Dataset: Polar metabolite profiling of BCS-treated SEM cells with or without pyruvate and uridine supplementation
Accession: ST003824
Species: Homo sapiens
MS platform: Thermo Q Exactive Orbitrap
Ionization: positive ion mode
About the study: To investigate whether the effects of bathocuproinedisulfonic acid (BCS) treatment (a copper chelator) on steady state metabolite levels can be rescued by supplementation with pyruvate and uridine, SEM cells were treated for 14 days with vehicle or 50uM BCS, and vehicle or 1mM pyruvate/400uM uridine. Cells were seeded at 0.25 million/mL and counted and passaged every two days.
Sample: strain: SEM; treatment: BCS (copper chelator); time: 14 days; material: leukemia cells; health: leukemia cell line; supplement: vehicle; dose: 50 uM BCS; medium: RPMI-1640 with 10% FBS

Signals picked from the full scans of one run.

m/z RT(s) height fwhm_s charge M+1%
158.117 182 6.9e5 17 1 9
144.982 184 9.8e5 39 - -
171.112 185 1.5e6 57 - -
123.055 187 4.9e6 12 1 7
417.019 187 1.7e6 23 1 21
171.112 191 1.5e6 15 - -
246.169 194 6.1e5 23 1 13
170.117 196 1.1e6 33 1 12
482.903 200 1.4e6 31 - -
910.843 202 6.7e5 24 1 36
311.072 206 2.0e6 15 1 14
252.108 208 6.2e5 18 1 16
289.091 211 1.7e7 18 1 14
127.039 211 1.2e7 18 1 7
185.092 211 3.7e6 19 1 9
466.905 211 3.4e6 27 1 17
878.869 211 2.6e6 19 1 34
101.071 211 8.5e5 12 1 5
450.931 215 1.0e7 27 1 16
873.913 215 1.6e6 25 1 37
114.091 215 6.5e5 10 - -
170.081 217 4.5e6 12 1 8
118.086 220 9.7e5 9 - -
477.948 221 5.1e6 60 1 17
114.091 224 5.9e5 19 - -
232.153 225 2.4e6 26 1 12
130.159 236 7.1e5 31 - -
118.086 237 1.1e6 22 - -
180.086 242 1.5e6 26 - -
445.975 246 9.1e7 70 1 19
257.076 246 2.4e6 63 - -
410.938 246 1.2e6 68 - -
114.091 246 6.1e5 59 - -
130.159 264 6.8e5 19 - -
136.061 265 1.8e7 16 1 6
114.066 269 1.3e6 6 - -
114.066 278 3.1e6 13 1 5
117.085 280 1.8e6 13 - -
289.054 280 1.2e6 22 1 12
220.117 281 4.1e6 79 - -
187.180 286 6.0e5 13 1 10
148.060 293 6.0e5 41 1 8
118.086 297 7.2e5 29 - -
176.113 299 1.3e7 7 - -
88.075 300 1.5e6 9 1 4
120.080 308 5.4e6 20 1 7
128.101 308 8.4e5 18 - -
176.113 309 2.3e7 18 1 0
166.086 309 1.3e7 20 1 10
129.104 309 1.1e7 20 - -
175.110 309 1.8e6 20 - -
809.971 310 1.0e7 69 1 33
130.159 316 2.2e6 18 1 10
140.107 319 6.9e5 7 1 10
158.117 324 5.2e6 16 1 8
413.975 327 1.1e6 75 1 15
413.980 328 1.2e6 60 - -
378.966 329 1.6e6 72 1 17
414.003 334 1.5e8 72 1 18
86.096 335 1.8e6 10 - -
133.105 337 7.7e5 9 - -
812.971 340 6.7e5 63 - -
353.114 343 5.7e6 7 1 16
144.982 343 7.0e5 139 - -
528.073 343 6.8e5 12 1 23
86.096 344 5.9e6 9 - -
127.061 344 5.8e6 6 - -
364.987 344 1.2e6 86 - -
351.008 346 1.1e6 82 - -
367.003 346 6.2e5 21 - -
168.011 347 1.8e6 24 1 8
301.047 347 1.5e6 15 1 13
336.022 347 6.1e5 28 - -
335.014 347 6.0e5 22 - -
127.061 349 9.7e6 10 1 4
337.029 349 4.5e6 25 1 16
418.959 349 4.5e6 19 1 16
814.927 349 1.9e6 28 1 35
212.095 350 4.9e6 56 1 8
319.018 353 1.2e6 27 - -
434.933 353 1.0e6 22 1 16
204.122 354 4.4e6 19 1 11
171.112 362 1.6e6 73 - -
136.061 362 7.5e5 73 - -
118.086 363 4.0e7 16 1 0
120.065 363 3.5e6 13 - -
132.102 365 3.7e7 19 1 7
139.119 365 2.3e7 19 1 0
92.110 365 5.4e6 19 - -
119.089 365 2.2e6 16 1 3
138.115 365 7.9e5 18 - -
86.096 366 1.1e7 13 1 6
86.096 368 1.1e7 15 - -
133.072 368 8.4e5 13 - -
156.072 372 1.8e6 4 - -
150.058 372 1.1e6 6 - -
102.055 375 6.1e6 10 - -
130.159 375 1.4e6 34 1 9
120.065 378 5.0e6 31 1 4
102.055 383 7.2e6 7 1 4
